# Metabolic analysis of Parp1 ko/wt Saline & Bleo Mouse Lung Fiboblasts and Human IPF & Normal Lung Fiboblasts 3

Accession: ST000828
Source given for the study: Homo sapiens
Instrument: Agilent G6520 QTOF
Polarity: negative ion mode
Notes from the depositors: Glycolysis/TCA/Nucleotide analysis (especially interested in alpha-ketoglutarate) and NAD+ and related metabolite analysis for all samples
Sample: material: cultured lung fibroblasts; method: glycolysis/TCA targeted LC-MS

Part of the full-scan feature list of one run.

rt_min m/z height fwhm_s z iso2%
23.97 259.920 1.1e3 94 - -
23.97 287.909 6.7e2 19 - -
23.98 246.890 1.4e3 25 - -
23.98 440.866 6.2e2 28 - -
24.00 314.903 1.0e3 12 - -
24.00 338.989 7.4e2 17 - -
24.00 1080.021 6.3e2 4 - -
24.02 337.898 8.1e2 18 - -
24.02 882.020 6.8e2 28 - -
24.03 978.966 6.1e2 18 - -
24.05 292.894 1.1e3 9 - -
24.05 156.944 9.8e2 28 - -
24.05 193.052 8.9e2 30 - -
24.05 134.894 7.0e2 49 - -
24.08 807.989 1.5e3 35 - -
24.08 227.199 6.2e2 11 - -
24.10 581.954 7.4e2 16 - -
24.12 306.073 1.1e3 9 - -
24.12 176.044 1.0e3 54 - -
24.12 299.004 7.3e2 35 - -
24.13 335.897 6.7e2 13 - -
24.13 192.903 6.5e2 24 - -
24.15 288.909 1.6e3 157 - -
24.15 440.873 6.6e2 8 - -
24.17 234.921 1.3e3 93 - -
24.17 233.923 1.3e3 79 - -
24.17 214.910 6.4e2 8 - -
24.18 194.939 5.8e2 19 - -
24.22 260.918 8.7e2 22 - -
24.22 310.900 8.3e2 42 - -
24.22 156.987 7.4e2 38 - -
24.23 487.291 5.9e2 8 - -
24.25 192.955 8.6e2 40 - -
24.25 311.909 6.7e2 16 - -
24.25 176.982 5.8e2 26 - -
24.27 248.885 7.0e2 35 - -
24.28 337.895 6.7e2 17 - -
24.32 306.854 7.9e2 15 - -
24.33 306.075 1.1e3 39 - -
24.33 270.934 7.9e2 22 - -
24.33 230.914 6.3e2 11 - -
24.35 257.923 1.3e3 107 - -
24.35 208.070 7.9e2 14 - -
24.37 261.055 1.3e3 19 - -
24.37 248.969 7.8e2 9 - -
24.37 331.918 7.7e2 74 - -
24.37 194.904 7.1e2 16 - -
24.37 171.137 6.7e2 18 - -
24.38 325.016 6.6e2 30 - -
24.43 285.099 1.2e3 36 - -
24.43 193.055 7.7e2 14 - -
24.43 440.872 5.9e2 14 - -
24.47 191.019 1.0e3 30 - -
24.47 116.967 7.5e2 13 - -
24.47 281.248 6.1e2 39 - -
24.47 214.913 6.1e2 9 - -
24.48 314.906 1.3e3 64 - -
24.52 691.973 1.4e3 109 - -
24.52 176.985 7.7e2 27 - -
24.52 1010.021 7.1e2 54 - -
24.52 581.955 5.9e2 32 - -
24.52 299.008 5.9e2 7 - -
24.53 983.997 1.3e3 50 - -
24.55 292.892 1.4e3 31 - -
24.55 132.938 6.9e2 14 - -
24.57 311.906 6.2e2 6 - -
24.58 209.933 1.0e3 44 - -
24.58 276.931 9.3e2 22 - -
24.58 211.926 7.5e2 6 - -
24.60 176.044 1.2e3 35 - -
24.62 882.022 7.3e2 32 - -
24.62 310.898 7.3e2 41 - -
24.62 299.001 7.2e2 13 - -
24.62 396.863 6.1e2 72 - -
24.63 335.902 9.0e2 55 - -
24.63 284.266 6.1e2 14 - -
24.65 227.201 6.1e2 36 - -
24.65 281.245 5.9e2 9 - -
24.67 116.968 9.3e2 9 - -
24.67 191.021 7.9e2 4 - -
24.67 1080.009 7.7e2 170 - -
24.70 214.915 6.9e2 13 - -
24.70 325.018 5.8e2 18 - -
24.72 396.867 6.5e2 19 - -
24.72 241.217 6.2e2 61 - -
24.72 177.038 5.9e2 29 - -
24.73 288.908 1.6e3 35 - -
24.73 208.071 7.7e2 63 - -
24.73 116.966 6.9e2 7 - -
24.73 287.911 6.8e2 37 - -
24.73 230.917 6.2e2 8 - -
24.75 249.037 1.6e3 132 - -
24.75 248.972 9.6e2 55 - -
24.75 982.294 8.5e2 11 - -
24.75 329.920 6.5e2 35 - -
24.77 194.905 8.5e2 9 - -
24.77 156.986 6.1e2 20 - -
24.78 192.956 6.3e2 44 - -
24.80 755.981 9.1e2 42 - -
24.82 314.904 9.4e2 24 - -
24.82 331.914 8.4e2 8 - -
24.85 313.906 8.0e2 35 - -
24.87 270.936 6.3e2 5 - -
24.87 440.869 6.1e2 19 - -
24.88 967.999 1.6e3 72 - -
24.88 156.944 1.3e3 94 - -
24.88 292.888 1.2e3 12 - -
24.88 306.075 1.0e3 54 - -
24.88 173.076 6.1e2 53 - -
24.90 311.910 7.0e2 16 - -
24.90 248.042 6.4e2 22 - -
24.93 132.936 8.0e2 30 - -
24.93 270.934 7.9e2 19 - -
24.97 256.235 1.0e3 46 - -
24.97 1034.988 8.2e2 83 - -
24.98 115.076 6.6e2 29 - -
25.00 214.913 6.0e2 40 - -
25.02 176.045 1.1e3 31 - -
25.02 194.906 7.0e2 17 - -
25.02 263.053 5.8e2 39 - -
25.05 364.888 7.2e2 81 - -
25.05 306.853 7.2e2 24 - -
25.07 211.932 6.9e2 18 - -
25.07 310.902 6.7e2 7 - -
25.07 882.019 6.7e2 28 - -
25.08 152.936 7.2e2 15 - -
25.10 261.059 1.3e3 8 - -
25.10 116.967 9.9e2 19 - -
25.10 755.980 9.9e2 35 - -
25.10 729.000 6.2e2 9 - -
25.12 284.267 7.5e2 27 - -
25.17 332.914 1.2e3 163 - -
25.17 325.014 6.3e2 12 - -
25.18 233.924 1.2e3 63 - -
25.18 94.980 6.2e2 6 - -
25.20 259.920 1.0e3 90 - -
25.27 132.935 7.8e2 10 - -
25.27 1008.002 6.6e2 33 - -
25.27 581.950 6.1e2 10 - -
25.28 984.008 1.3e3 72 - -
25.28 1063.025 1.1e3 8 - -
25.28 116.970 1.1e3 26 - -
25.28 331.917 7.7e2 62 - -
25.28 193.052 7.5e2 10 - -
25.28 581.957 6.9e2 30 - -
25.28 785.971 6.8e2 10 - -
25.28 305.026 6.3e2 12 - -
25.30 292.891 1.5e3 35 - -
25.30 260.919 7.3e2 35 - -
25.32 314.904 9.4e2 18 - -
25.32 176.983 6.0e2 20 - -
25.35 958.240 8.2e2 14 - -
25.35 152.937 7.2e2 42 - -
25.38 709.945 7.1e2 24 - -
25.40 94.980 5.8e2 20 - -
25.43 191.019 1.0e3 79 - -
25.45 186.973 6.5e2 24 - -
25.47 1177.241 6.7e2 26 - -
25.47 223.019 6.5e2 35 - -
25.47 728.991 6.2e2 33 - -
25.47 305.022 5.8e2 22 - -
25.48 257.924 1.3e3 89 - -
25.48 276.931 8.6e2 91 - -
25.48 338.986 6.2e2 7 - -
25.48 255.821 6.0e2 28 - -
25.50 287.911 5.8e2 18 - -
25.52 256.237 1.1e3 21 - -
25.52 176.984 7.6e2 16 - -
25.52 156.989 6.0e2 15 - -
25.53 234.921 1.2e3 22 - -
25.53 285.095 1.0e3 7 - -
25.53 693.970 7.3e2 61 - -
25.55 691.974 1.5e3 125 - -
25.55 1063.018 8.4e2 39 - -
25.55 305.019 8.3e2 9 - -
25.55 939.997 7.5e2 16 - -
25.55 276.935 7.5e2 7 - -
25.55 882.022 7.4e2 77 - -
25.55 1177.233 7.2e2 66 - -
25.55 248.972 6.5e2 6 - -
25.57 311.909 8.3e2 55 - -
25.57 246.892 6.1e2 8 - -
25.60 143.107 6.8e2 70 - -
25.60 248.975 5.9e2 14 - -
25.62 983.999 1.3e3 13 - -
25.62 119.135 1.1e3 10 - -
25.62 260.920 6.8e2 36 - -
25.63 310.902 7.3e2 29 - -
25.65 292.889 1.1e3 14 - -
25.65 313.904 7.5e2 5 - -
25.65 171.132 6.2e2 8 - -
25.67 194.902 8.6e2 8 - -
25.67 248.043 6.4e2 24 - -
25.67 287.907 6.1e2 7 - -
25.68 487.290 6.3e2 45 - -
25.70 256.234 8.9e2 21 - -
25.70 281.247 6.4e2 6 - -
25.72 116.971 9.3e2 7 - -
25.75 156.947 8.7e2 9 - -
25.75 214.913 6.1e2 13 - -
25.75 396.863 5.8e2 34 - -
25.77 332.917 1.1e3 14 - -
25.80 1010.023 9.2e2 72 - -
25.82 208.072 8.0e2 32 - -
25.83 186.974 6.4e2 9 - -
25.85 984.010 1.3e3 17 - -
25.85 978.976 8.5e2 111 - -
25.85 335.900 7.1e2 24 - -
25.85 785.974 6.9e2 8 - -
25.85 132.937 6.2e2 5 - -
25.87 968.000 1.2e3 28 - -
25.87 827.984 1.0e3 54 - -
25.87 116.967 8.6e2 25 - -
25.88 223.016 6.9e2 13 - -
25.88 1007.996 6.8e2 27 - -
25.90 982.382 6.8e2 11 - -
25.92 257.920 9.8e2 9 - -
25.92 193.050 7.8e2 7 - -
25.93 259.922 7.2e2 7 - -
25.95 193.054 1.1e3 37 - -
25.95 313.910 6.2e2 13 - -
26.02 193.050 8.6e2 7 - -
26.02 299.005 6.7e2 63 - -
26.02 284.264 6.4e2 9 - -
26.02 211.929 5.9e2 20 - -
26.05 306.074 1.2e3 48 - -
26.05 241.216 6.8e2 25 - -
26.05 173.078 6.0e2 18 - -
26.05 287.914 5.9e2 12 - -
26.07 209.934 1.3e3 42 - -
26.07 241.214 6.1e2 13 - -
26.08 132.936 7.4e2 31 - -
26.08 196.904 7.2e2 13 - -
26.10 208.069 8.1e2 13 - -
26.10 248.971 6.8e2 14 - -
26.10 177.039 6.1e2 15 - -
26.12 329.921 6.9e2 45 - -
26.13 314.905 1.0e3 44 - -
26.13 191.019 9.8e2 26 - -
26.15 1007.990 6.3e2 7 - -
26.18 310.900 8.5e2 53 - -
26.18 176.984 6.9e2 28 - -
26.20 292.894 1.2e3 9 - -
26.20 171.137 7.9e2 17 - -
26.23 313.905 6.5e2 25 - -
26.23 337.897 6.4e2 32 - -
26.27 331.917 8.8e2 31 - -
26.28 233.922 1.2e3 50 - -
26.28 1034.984 8.7e2 41 - -
26.28 311.907 7.2e2 15 - -
26.28 241.218 5.9e2 5 - -
26.32 982.419 6.7e2 9 - -
26.33 967.993 1.1e3 11 - -
26.33 396.863 6.0e2 34 - -
26.33 246.887 5.9e2 16 - -
26.35 194.906 5.9e2 13 - -
26.37 121.031 5.8e2 7 - -
26.40 249.035 1.6e3 16 - -
26.42 208.068 8.5e2 10 - -
26.42 132.939 5.7e2 14 - -
26.43 234.922 1.2e3 65 - -
26.43 177.038 6.3e2 10 - -
26.45 134.894 7.2e2 83 - -
26.48 285.092 1.0e3 10 - -
26.50 984.005 1.2e3 35 - -
26.50 909.051 5.9e2 45 - -
26.52 276.934 6.0e2 6 - -
26.52 214.912 5.9e2 20 - -
26.53 233.925 1.3e3 18 - -
26.55 1008.002 8.7e2 47 - -
26.58 263.051 8.9e2 13 - -
26.58 989.016 8.2e2 12 - -
26.60 332.915 7.7e2 21 - -
26.60 287.909 5.9e2 23 - -
26.63 1063.021 9.6e2 79 - -
26.63 284.266 6.4e2 31 - -
26.67 193.052 1.1e3 12 - -
26.68 246.890 5.8e2 19 - -
26.70 197.806 9.6e2 26 - -
26.70 219.845 6.1e2 19 - -
26.71 882.022 6.8e2 12 - -
26.73 209.933 8.4e2 42 - -
26.73 94.980 5.9e2 31 - -
26.75 292.890 1.5e3 73 - -
26.77 1008.012 7.0e2 12 - -
26.77 1118.485 6.4e2 15 - -
26.77 299.008 6.3e2 13 - -
26.77 284.270 6.1e2 20 - -
26.78 983.994 1.0e3 13 - -
26.78 248.042 8.3e2 37 - -
26.78 195.811 7.2e2 24 - -
26.80 866.000 5.8e2 21 - -
26.80 132.936 5.7e2 15 - -
26.81 128.033 9.3e2 9 - -
26.81 186.973 8.0e2 30 - -
26.83 156.947 1.1e3 24 - -
26.83 312.908 7.9e2 13 - -
26.83 257.818 6.5e2 11 - -
26.86 343.072 1.3e3 17 - -
26.86 156.944 1.3e3 87 - -
26.86 310.902 7.2e2 20 - -
26.90 306.076 6.3e2 10 - -
26.91 978.974 9.0e2 24 - -
26.91 470.253 8.0e2 33 - -
26.93 143.106 6.1e2 26 - -
26.93 171.137 6.0e2 4 - -
26.95 176.982 7.4e2 14 - -
26.96 1177.253 6.1e2 6 - -
26.98 487.285 1.5e3 22 - -
27.00 984.005 1.4e3 10 - -
27.00 433.290 1.2e3 9 - -
27.00 525.661 1.2e3 22 2 -
27.00 1005.973 1.1e3 42 - -
27.00 305.021 7.3e2 12 - -
27.00 223.019 5.9e2 36 - -
27.01 116.969 1.0e3 42 - -
27.01 256.238 9.9e2 7 - -
27.01 195.811 8.0e2 23 - -
27.03 1120.239 1.6e3 6 - -
27.03 489.279 1.1e3 31 - -
27.03 208.069 1.0e3 8 - -
27.03 635.356 6.9e2 65 - -
27.03 882.031 6.1e2 9 - -
27.05 297.244 6.6e2 17 - -
27.06 143.106 1.0e3 7 - -
27.08 1034.991 9.6e2 56 - -
27.08 661.371 6.2e2 13 - -
27.10 433.300 7.8e2 6 - -
27.10 1080.016 6.2e2 10 - -
27.10 1084.026 6.0e2 9 - -
27.11 959.993 1.2e3 10 - -
27.11 284.270 8.6e2 9 - -
27.11 526.159 7.5e2 7 - -
27.11 503.279 6.0e2 19 - -
27.11 236.176 5.9e2 16 - -
27.13 121.033 9.5e2 8 - -
27.13 526.667 6.2e2 19 - -
27.15 983.999 1.1e3 11 - -
27.15 663.347 6.2e2 15 - -
27.16 309.169 6.7e2 6 - -
27.16 513.295 6.1e2 42 - -
27.18 444.236 6.6e2 12 - -
27.20 967.994 1.3e3 8 - -
27.20 503.270 7.8e2 33 - -
27.20 470.256 7.8e2 18 - -
27.21 351.220 1.3e3 20 - -
27.21 112.985 7.2e2 34 - -
27.21 463.285 6.8e2 18 - -
27.21 279.232 6.6e2 29 - -
27.21 1177.232 6.5e2 17 - -
27.23 281.246 1.4e3 34 - -
27.23 325.182 1.0e3 21 - -
27.23 461.286 6.0e2 6 - -
27.23 285.045 5.8e2 10 - -
27.25 249.160 6.7e2 6 - -
27.26 437.266 6.2e2 19 - -
27.28 193.053 1.2e3 61 - -
27.28 984.013 1.2e3 10 - -
27.28 257.819 7.2e2 14 - -
27.28 882.026 5.8e2 10 - -
27.30 514.671 1.0e3 27 - -
27.30 1007.999 7.7e2 33 - -
27.30 1080.010 7.3e2 34 - -
27.31 143.107 7.9e2 35 - -
27.31 248.039 7.8e2 12 - -
27.31 661.379 6.1e2 7 - -
27.33 487.282 1.4e3 44 - -
27.33 197.807 6.3e2 27 - -
27.35 269.245 6.9e2 15 - -
27.36 292.888 6.0e2 4 - -
27.38 255.819 6.7e2 5 - -
27.38 1177.229 5.9e2 6 - -
27.40 968.998 6.5e2 52 - -
27.40 199.170 5.9e2 7 - -
27.43 1063.017 8.2e2 14 - -
27.43 958.337 6.8e2 6 - -
27.43 423.087 6.8e2 17 - -
27.43 693.973 6.4e2 20 - -
27.43 1177.240 6.4e2 25 - -
27.45 116.971 1.0e3 15 - -
27.45 263.051 1.0e3 35 - -
27.45 325.186 8.3e2 24 - -
27.45 339.032 6.1e2 15 - -
27.45 488.278 5.9e2 13 - -
27.46 258.921 1.6e3 8 - -
27.46 171.101 9.4e2 31 - -
27.46 265.147 9.3e2 41 - -
27.46 121.031 8.9e2 26 - -
27.50 255.822 8.2e2 31 - -
27.51 176.985 8.5e2 21 - -
27.51 305.018 7.2e2 20 - -
27.51 249.972 6.2e2 16 - -
27.51 132.937 5.8e2 23 - -
27.51 515.275 5.8e2 17 - -
27.53 171.134 9.0e2 11 - -
27.55 233.922 7.2e2 20 - -
27.55 236.174 6.1e2 5 - -
27.56 503.276 6.0e2 8 - -
27.56 292.891 5.8e2 39 - -
27.58 173.956 1.4e3 35 - -
